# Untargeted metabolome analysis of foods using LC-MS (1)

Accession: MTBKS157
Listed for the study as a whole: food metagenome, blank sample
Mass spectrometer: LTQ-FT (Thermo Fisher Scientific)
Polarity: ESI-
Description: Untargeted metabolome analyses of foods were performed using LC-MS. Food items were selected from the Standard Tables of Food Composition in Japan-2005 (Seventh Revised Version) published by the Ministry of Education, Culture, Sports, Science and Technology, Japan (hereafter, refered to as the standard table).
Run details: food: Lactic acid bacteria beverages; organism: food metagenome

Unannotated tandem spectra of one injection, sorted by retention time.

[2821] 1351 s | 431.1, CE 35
161.1 -> 4
341.2 -> 100

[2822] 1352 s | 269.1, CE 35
88.8 -> 49
118.9 -> 3
131.0 -> 2
142.9 -> 5
161.0 -> 5
179.0 -> 100
251.1 -> 3

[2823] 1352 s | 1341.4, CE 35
1042.5 -> 69
1304.6 -> 100

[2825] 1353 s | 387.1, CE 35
161.0 -> 3
341.3 -> 100

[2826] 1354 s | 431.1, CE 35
161.0 -> 5
179.0 -> 2
341.2 -> 100

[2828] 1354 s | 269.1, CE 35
88.9 -> 43
118.9 -> 3
160.9 -> 7
178.9 -> 100
223.1 -> 2
251.0 -> 2

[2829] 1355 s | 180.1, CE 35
59.0 -> 4
86.9 -> 19
89.0 -> 29
90.0 -> 31
102.0 -> 9
106.1 -> 4
106.8 -> 3
107.8 -> 8
110.1 -> 5
119.0 -> 15
120.0 -> 18
120.7 -> 3
123.0 -> 9
124.0 -> 24
126.0 -> 4
130.9 -> 4
131.8 -> 4
134.2 -> 11
136.3 -> 6
137.0 -> 13
144.1 -> 65
150.0 -> 29
152.0 -> 22
162.0 -> 100
163.2 -> 11

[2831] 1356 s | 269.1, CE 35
88.9 -> 46
113.0 -> 2
119.0 -> 3
143.0 -> 3
149.1 -> 2
160.9 -> 4
179.0 -> 100
251.1 -> 3

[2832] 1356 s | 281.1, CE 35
130.9 -> 3
137.1 -> 3
179.0 -> 5
191.0 -> 6
195.2 -> 2
203.0 -> 3
221.2 -> 8
233.2 -> 2
235.1 -> 100
237.2 -> 4
245.2 -> 3
253.2 -> 4
263.1 -> 5

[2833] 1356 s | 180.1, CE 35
72.1 -> 4
80.0 -> 7
87.0 -> 5
87.7 -> 9
88.8 -> 17
90.0 -> 15
100.9 -> 7
102.0 -> 13
107.1 -> 6
107.8 -> 4
113.0 -> 22
113.8 -> 22
119.2 -> 16
119.9 -> 56
121.9 -> 6
129.2 -> 8
130.8 -> 7
131.9 -> 11
135.9 -> 29
137.1 -> 2
138.0 -> 7
142.1 -> 8
144.0 -> 100
150.0 -> 21
151.8 -> 13
162.1 -> 65
165.2 -> 2

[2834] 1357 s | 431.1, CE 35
160.9 -> 2
161.9 -> 4
162.9 -> 2
341.2 -> 72
342.1 -> 100
371.6 -> 2
386.3 -> 2
396.2 -> 6
414.3 -> 4

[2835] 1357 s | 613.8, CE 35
177.1 -> 22
323.2 -> 29
415.2 -> 20
433.5 -> 58
482.3 -> 35
485.3 -> 91
486.4 -> 11
494.0 -> 11
495.0 -> 41
524.5 -> 54
541.8 -> 17
552.4 -> 25
567.6 -> 21
570.4 -> 12
595.2 -> 100
597.0 -> 58
613.9 -> 19
